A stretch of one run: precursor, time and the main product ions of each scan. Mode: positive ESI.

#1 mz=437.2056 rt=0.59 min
m/z	Abund
86.0966	24.2
110.0714	100.0
136.0762	3.7
156.0771	78.6
203.1028	11.5
235.1195	12.5
253.1294	6.9
304.1768	9.7
322.1874	15.5
391.2092	3.1
419.2012	3.4
437.2112	52.0

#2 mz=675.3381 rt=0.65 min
m/z	Abund
84.0448	2.0
84.0809	3.6
86.0965	3.1
102.0551	3.3
112.0872	11.2
116.0705	3.1
129.1020	3.0
140.0820	3.1
148.0606	3.8
157.0974	16.3
157.1086	2.8
169.0980	3.1
185.0927	23.4
199.0723	7.1
202.0829	2.1
215.1394	3.1
217.0822	3.8
226.1187	2.5
227.0670	7.7
227.1023	3.6
235.0936	19.6
241.0819	2.1
241.1296	30.1
245.0773	13.4
269.1245	7.6
274.1407	8.7
285.1193	2.6
286.1497	2.6
303.1302	3.4
314.1337	3.2
332.1451	68.0
483.2579	2.4
546.2890	2.5
564.0390	2.2
658.3046	8.0
675.3327	100.0

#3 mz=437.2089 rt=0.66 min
m/z	Abund
86.0966	28.1
110.0714	100.0
156.0771	98.4
203.1028	9.5
235.1195	6.6
253.1299	3.9
304.1765	6.1
322.1877	8.2
391.2086	3.8
419.2034	3.4
437.2136	65.2

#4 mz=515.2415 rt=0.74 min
m/z	Abund
84.0447	3.4
84.0811	4.4
86.0966	6.8
101.0712	3.4
127.0866	23.4
129.1023	5.1
130.0500	3.1
141.1025	3.2
147.0768	11.4
155.0818	34.8
169.0974	3.4
186.1238	15.4
205.0820	8.4
244.1297	27.7
284.1238	3.9
301.1506	19.8
302.1345	100.0

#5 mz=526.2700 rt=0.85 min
m/z	Abund
84.0809	3.9
86.0966	21.8
110.0714	100.0
129.1022	3.9
138.0663	4.0
156.0774	8.4
169.0611	5.4
181.1089	4.5
187.0719	6.3
209.1037	13.6
227.1144	42.5
341.2186	5.2
342.2224	5.8
391.2104	5.8
397.2193	6.3
398.1712	3.6
409.2196	3.6
419.2031	5.7
437.2127	9.0
508.2520	17.1

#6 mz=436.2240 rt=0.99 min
m/z	Abund
83.0606	3.5
86.0966	10.2
110.0714	100.0
155.0929	23.4
168.0771	3.9
186.0877	7.3
211.1056	5.3
221.1042	5.4
248.1145	10.7
249.0984	25.2
253.1662	5.3
260.1144	5.9
266.1251	36.8
271.1762	3.0
282.1448	3.4
287.1250	10.9
288.1091	29.0
299.1711	6.1
305.1354	25.4
308.1576	10.6
323.1465	25.9
373.1997	5.6
391.1965	10.6
408.2362	22.0
419.1925	4.9
436.2202	52.8

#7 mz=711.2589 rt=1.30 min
m/z	Abund
77.0196	4.5
92.8920	5.5
139.0865	29.8
140.0109	5.1
144.0980	4.6
165.0665	8.0
167.0817	61.9
183.0768	9.1
197.0910	6.6
199.1073	10.9
210.1247	5.8
225.0873	9.1
227.1029	51.5
229.1191	22.5
250.1191	11.7
254.3006	5.3
268.9893	5.9
278.1138	10.1
296.1239	100.0
321.1559	41.8
326.1732	6.7
326.7472	6.9
343.2641	5.3
344.1822	50.8
349.1510	33.8
382.3030	5.4
413.2036	60.3
478.1927	35.9
595.2742	30.4
613.2855	10.8

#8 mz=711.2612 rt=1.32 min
m/z	Abund
109.9695	3.9
139.0868	37.5
140.0116	6.1
165.0663	19.4
167.0817	53.2
183.0766	16.5
183.1133	6.0
197.0912	5.3
199.1075	28.1
210.1246	6.1
225.0880	7.0
227.1032	54.1
229.1179	19.6
250.1193	17.4
251.1024	4.7
252.0974	6.1
278.1141	7.5
296.1242	100.0
321.1559	52.1
326.1723	5.6
344.1812	45.1
349.1521	21.8
413.2043	63.2
450.2003	8.7
478.1947	43.0
595.2708	20.7
613.2792	6.6

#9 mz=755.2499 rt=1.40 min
m/z	Abund
116.0713	4.5
139.0868	39.7
140.0103	5.6
157.0975	7.8
167.0817	53.4
181.0611	7.3
185.0941	4.3
194.9093	4.4
197.0902	6.3
199.1075	31.8
209.0558	18.9
219.0771	4.7
225.0879	7.1
227.0668	7.7
227.1039	55.9
229.1188	19.3
250.1180	8.6
254.1131	6.4
278.1135	7.5
296.0909	13.3
296.1235	100.0
326.1716	7.8
343.1553	4.2
344.1820	41.3
347.1347	14.1
365.1452	50.5
393.1426	32.7
411.1480	6.4
413.2033	52.8
494.1914	5.8
522.1854	40.9
620.1575	5.3
621.2503	5.5
639.2589	17.0
657.2678	4.5
688.9368	4.7

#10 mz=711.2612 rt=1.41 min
m/z	Abund
139.0871	48.0
165.0665	10.4
167.0817	67.6
183.0759	7.7
183.1133	13.2
194.2504	5.6
199.1080	25.8
208.7739	5.5
227.1026	49.9
229.1183	11.4
250.1195	10.9
268.1294	6.6
278.1146	21.0
296.1240	100.0
321.1566	69.8
326.1744	7.1
344.1800	56.7
349.1509	30.8
413.2043	55.3
478.1931	41.1
502.7897	6.9
595.2734	28.3
613.2828	21.0

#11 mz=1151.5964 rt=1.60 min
m/z	Abund
110.0714	53.3
138.0663	4.3
155.0929	26.2
166.0612	11.6
191.0818	3.6
207.1241	7.9
208.1084	3.9
209.0927	4.8
217.1203	14.5
221.1035	5.6
235.1192	100.0
248.1141	6.8
249.0985	21.3
252.1451	6.4
266.1249	25.2
276.1094	6.8
294.1201	3.7
314.1709	21.2
328.1405	3.1
339.2036	4.9
345.1686	4.8
363.1781	23.1
391.1719	3.7
628.2919	4.1
838.4322	3.5
1151.6005	12.6

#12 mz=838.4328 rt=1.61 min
m/z	Abund
110.0714	57.7
155.0929	28.3
166.0613	10.4
181.0976	3.2
207.1243	8.0
208.1082	4.8
209.0924	5.9
221.1037	5.8
226.1189	3.3
235.1192	100.0
248.1146	8.1
249.0983	17.9
252.1453	4.8
266.1248	28.4
276.1089	9.6
294.1194	4.9
322.1773	3.9
328.1409	3.5
339.2032	5.4
345.1677	4.2
363.1779	29.2
391.1725	6.7
476.2611	3.7
545.3210	3.4
573.3154	16.5
628.2963	8.9
810.4368	5.7
838.4332	32.6

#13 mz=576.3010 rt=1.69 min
m/z	Abund
86.0965	5.4
110.0714	10.2
120.0479	46.5
129.1020	4.7
130.0865	7.3
141.0656	4.9
148.0428	8.4
155.0815	9.0
157.0978	4.7
167.0820	6.1
175.1073	5.3
181.0974	12.7
183.1500	4.5
185.0925	16.1
195.0763	4.7
196.1080	6.5
203.1027	9.6
217.1189	8.5
224.1035	8.3
229.1550	100.0
245.0961	7.6
259.0748	7.3
267.1337	10.8
268.1298	12.8
286.1397	5.0
288.1013	7.4
294.1813	7.6
312.1912	19.6
314.1698	5.8
315.1748	5.6
332.1273	15.4
350.1387	26.0
358.1797	14.1
376.1909	38.9
502.3870	5.0
514.2884	10.9

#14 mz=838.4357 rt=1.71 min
m/z	Abund
110.0714	56.3
155.0929	31.2
166.0609	11.3
207.1245	9.0
208.1077	4.5
209.0922	7.4
221.1038	4.8
235.1193	100.0
248.1146	8.5
249.0986	18.5
252.1459	4.1
266.1250	25.4
276.1096	10.0
294.1187	4.9
339.2025	7.0
345.1682	4.9
363.1782	26.5
391.1710	8.5
476.2639	4.7
545.3204	5.3
556.2888	3.8
573.3145	17.9
628.2961	7.0
810.4330	5.5
838.4355	28.1

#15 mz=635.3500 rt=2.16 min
m/z	Abund
86.0966	21.3
98.0601	4.6
126.0551	7.2
169.1338	4.5
183.1494	6.0
195.1129	6.7
197.1286	3.0
199.1078	6.8
211.1444	6.1
217.1186	58.3
227.1026	5.6
244.1291	6.1
296.1602	11.9
314.1707	100.0
341.1825	11.7
391.2347	5.5
419.2294	4.8
427.2556	6.3
617.3301	4.2

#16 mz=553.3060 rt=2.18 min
m/z	Abund
86.0965	4.6
130.0500	6.3
133.0609	8.3
147.0765	29.1
169.1336	3.3
183.1493	13.8
197.1286	5.1
211.1443	18.6
213.0871	12.1
227.1028	6.8
230.1138	97.9
244.1292	100.0
310.2118	3.1
343.1981	3.6

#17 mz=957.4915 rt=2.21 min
m/z	Abund
86.0967	12.3
102.0549	3.6
127.0867	5.6
155.0816	55.7
186.1239	14.2
187.0710	10.4
197.1291	8.8
229.1187	3.3
243.1353	4.7
256.1290	13.5
269.0935	5.3
284.1238	100.0
300.1552	9.2
326.1163	9.4
369.2148	19.8
370.1379	7.4
382.1785	13.0
384.1201	10.5
397.2092	34.1
439.1989	3.5
483.2234	39.3
496.2780	4.9
497.2052	49.6
625.3190	3.5
643.3340	4.5
709.3792	3.7
744.3806	29.7

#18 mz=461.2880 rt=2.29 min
m/z	Abund
86.0966	6.9
110.0714	100.0
138.0662	8.0
166.0612	3.1
178.1340	22.7
183.1494	6.8
206.1291	7.5
211.1443	4.0
223.1557	56.7
251.1507	70.8
319.2128	3.7
348.1915	7.6
433.2921	4.0

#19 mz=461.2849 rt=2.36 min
m/z	Abund
86.0965	5.6
110.0713	100.0
138.0528	5.8
138.0663	8.0
178.1340	23.8
183.1493	6.6
206.1289	7.6
211.1441	3.5
223.1556	62.4
251.1514	70.6
319.2129	3.9
348.1896	26.2
433.2924	4.6

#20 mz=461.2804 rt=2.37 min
m/z	Abund
86.0965	4.8
110.0714	76.6
138.0528	9.0
138.0663	5.2
178.1340	18.5
183.1493	5.3
206.1290	6.0
211.1441	2.9
223.1556	48.1
233.1237	2.6
234.1241	2.3
235.1053	3.5
251.1524	59.1
319.2130	4.3
330.1924	2.6
348.1897	41.4
392.2300	2.9
433.2921	4.9
461.2747	100.0

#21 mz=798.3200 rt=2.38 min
m/z	Abund
84.0809	8.7
85.0893	6.3
86.0967	14.9
87.9003	5.3
105.0216	5.5
121.1571	6.0
129.1020	7.8
155.0820	9.6
183.1492	10.9
195.0774	6.5
210.9365	6.3
230.1142	12.5
278.7545	7.0
372.1533	9.0
397.1826	8.1
459.1853	13.7
490.1698	6.5
798.3207	100.0

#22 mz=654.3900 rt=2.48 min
m/z	Abund
84.0809	3.3
86.0965	23.2
89.0599	3.4
98.0602	4.7
120.0810	3.1
126.0555	8.0
129.1023	3.1
155.1177	3.5
167.1183	4.3
169.1336	5.8
183.1128	3.1
183.1496	23.2
195.1132	7.3
197.1287	3.3
200.1394	11.9
211.1443	16.4
215.1393	3.8
216.0984	9.3
226.1183	4.6
229.1548	26.0
233.1494	4.5
244.1294	3.6
308.1960	9.0
312.1922	5.8
325.1878	3.7
326.2074	52.0
330.2015	10.6
427.2556	100.0

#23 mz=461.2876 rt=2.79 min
m/z	Abund
86.0966	5.2
110.0714	100.0
138.0664	7.6
178.1341	24.8
183.1495	6.2
206.1292	7.5
211.1444	3.5
223.1558	61.3
251.1505	74.9
319.2131	4.0
330.1928	3.2
348.2036	3.9
433.2929	4.6
461.2877	10.0

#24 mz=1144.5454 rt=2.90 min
m/z	Abund
75.0733	5.2
77.9823	5.8
159.0512	9.4
224.0005	5.3
225.0253	6.3
359.2069	6.9
369.1882	42.4
440.2253	6.5
484.2159	22.7
586.5452	6.4
655.3217	8.3
820.4184	7.0
865.4612	13.3
1007.5194	7.0
1091.9987	7.4
1144.5430	100.0

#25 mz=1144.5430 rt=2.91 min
m/z	Abund
110.9256	4.3
159.0504	8.5
196.0638	4.2
259.9099	3.8
296.0990	7.2
359.2085	4.7
360.7042	4.3
369.1873	35.8
381.1897	4.6
501.2469	7.4
523.2615	9.4
546.2408	4.8
611.3857	4.6
865.4604	17.0
1144.5449	100.0

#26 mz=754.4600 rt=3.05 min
m/z	Abund
86.0965	7.8
136.0753	3.9
139.8920	3.5
151.0577	3.5
167.1349	5.0
169.1334	29.2
177.2251	3.7
183.1485	3.8
197.1288	51.3
200.0444	3.6
212.2612	3.5
224.7653	4.0
263.1393	51.9
279.2460	3.6
294.1802	4.3
296.1965	27.7
332.8360	3.9
360.1925	100.0
395.2630	7.0
509.4679	4.7

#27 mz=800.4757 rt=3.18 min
m/z	Abund
79.8937	5.5
86.0966	10.9
110.0715	80.7
114.1198	5.7
123.1535	5.8
142.0797	6.2
167.0818	5.9
183.1497	43.6
208.7995	5.9
211.1449	30.1
221.1037	14.1
229.1553	70.1
249.0983	61.1
334.1873	11.0
362.1834	100.0
439.2944	7.2
459.2354	12.7
475.2671	24.5
542.2748	6.3
572.3229	12.1
800.4710	13.2

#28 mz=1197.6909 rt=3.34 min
m/z	Abund
92.9463	4.4
120.0809	7.4
169.1337	26.2
197.1288	36.1
217.1326	8.8
230.1135	5.7
245.1291	9.2
296.1968	10.6
376.2226	17.4
472.5370	5.1
473.2756	100.0
509.2144	5.4
521.2534	5.5
725.4191	5.0

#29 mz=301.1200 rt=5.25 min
m/z	Abund
84.0810	100.0
101.1075	5.0
103.0391	4.2
111.0919	3.9
129.1023	24.5
130.0865	6.3
155.0106	3.2
186.1124	3.2
266.0788	11.7
283.1052	9.4
284.0891	12.7
301.1155	41.4

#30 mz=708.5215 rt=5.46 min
m/z	Abund
95.0855	6.9
124.9374	10.4
167.9799	27.8
185.9915	7.7
287.1945	7.1
327.0781	15.0
341.2697	32.3
383.1415	31.5
401.2055	16.8
423.1884	8.1
439.2041	55.7
466.2320	8.8
495.2668	100.0
551.3292	58.2
567.4973	6.0
607.3920	65.5
663.4541	41.3

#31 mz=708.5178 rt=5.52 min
m/z	Abund
95.0853	3.1
124.9376	5.4
167.9799	17.0
185.9903	4.2
287.1968	3.7
327.0776	10.7
341.2693	18.1
369.3007	3.3
383.1410	28.3
401.2068	10.2
423.1884	5.1
439.2037	55.2
466.2289	6.7
495.2663	100.0
551.3289	50.4
567.4990	4.7
607.3923	50.8
663.4542	37.8

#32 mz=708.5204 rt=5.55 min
m/z	Abund
81.0701	3.5
95.0856	3.6
124.9377	6.5
167.9799	17.8
185.9901	5.1
287.1960	3.8
327.0787	12.1
341.2693	17.4
383.1414	32.9
401.2069	10.8
423.1891	5.5
439.2037	55.5
466.2304	6.4
495.2664	100.0
551.3292	46.1
567.5156	3.3
607.3922	47.0
663.4540	35.8

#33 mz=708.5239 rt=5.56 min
m/z	Abund
124.9377	4.3
167.9800	16.0
185.9903	5.5
287.1956	3.8
327.0777	11.6
341.2693	25.3
383.1408	26.0
401.2079	9.1
423.1888	4.2
439.2036	50.4
466.2315	5.4
495.2664	100.0
551.3288	57.7
567.5095	4.2
607.3923	69.6
663.4547	48.5

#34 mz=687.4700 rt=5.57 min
m/z	Abund
80.9057	3.4
81.0702	4.9
86.0965	5.0
95.0856	7.5
109.1017	4.2
110.8633	3.7
115.0632	3.5
120.9662	93.3
146.0892	3.9
164.0084	100.0
165.0115	5.5
458.9395	3.7
485.6953	4.4
524.4747	41.1
546.4583	33.8
644.4337	19.2

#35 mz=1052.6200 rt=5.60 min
m/z	Abund
76.9691	4.2
86.0966	16.2
106.9666	3.6
176.0669	4.1
289.1492	15.3
365.2533	7.3
369.1394	18.4
498.2638	7.3
519.0328	4.5
670.4521	5.3
705.1879	5.1
710.4508	8.3
1034.5994	13.8
1052.6211	100.0

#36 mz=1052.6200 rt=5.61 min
m/z	Abund
79.1059	5.1
86.0965	9.8
220.7894	4.9
224.1765	5.6
268.9345	4.7
289.1501	10.1
365.2526	11.2
369.1412	9.6
410.0936	5.2
453.2448	7.1
514.2905	6.1
561.9661	6.8
697.0516	5.9
710.4354	6.8
1052.6240	100.0

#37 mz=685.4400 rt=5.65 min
m/z	Abund
86.0966	100.0
183.1123	3.9
185.1656	4.0
199.1807	52.1
201.1235	32.0
215.1029	5.4
227.1759	47.2
229.1188	15.7
245.1862	3.8
253.2268	3.8
296.1956	3.6
328.1865	14.5
342.2037	10.1
360.2139	4.3
395.2663	4.6
441.2744	20.6
685.4434	37.2

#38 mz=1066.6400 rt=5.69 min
m/z	Abund
174.0155	6.2
286.1126	8.7
289.1490	21.9
365.2530	9.8
369.1402	14.3
406.9450	5.8
410.8852	6.6
453.2446	9.4
458.3293	7.5
498.2662	6.3
558.1342	7.2
684.4651	7.0
724.4581	9.2
1048.6573	8.5
1056.8636	7.3
1066.6426	100.0

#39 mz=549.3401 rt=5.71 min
m/z	Abund
155.1703	1.5
225.0764	2.8
237.0919	1.5
259.1362	1.3
265.0677	1.6
267.9131	1.5
377.1956	10.2
437.2157	8.8
489.3185	18.4
549.3398	100.0

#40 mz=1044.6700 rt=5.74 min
m/z	Abund
188.2340	5.2
288.1442	5.2
327.1587	6.4
336.1462	5.4
391.2683	11.9
469.4232	5.7
475.4638	5.7
481.2621	10.3
530.7805	5.6
1044.6594	100.0

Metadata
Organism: Bacillus subtilis
Acquired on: Q Exactive
Study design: Bacillus subtilis ALBA01 was compared before (pre-ST) and after (post-ST) coculture with the soil fungus Setophoma terrestris, along with a B. subtilis 3610 wild type and a surfactin (srfAA) knockout. Cells and cell-free supernatants were profiled by LC-MS/MS to find metabolite differences, notably lipopeptides.
Genotype: wild type
Medium: LB
Strain: NCBI 3610
Material: whole cells
Title: Bacilus subtilis fungus interaction II
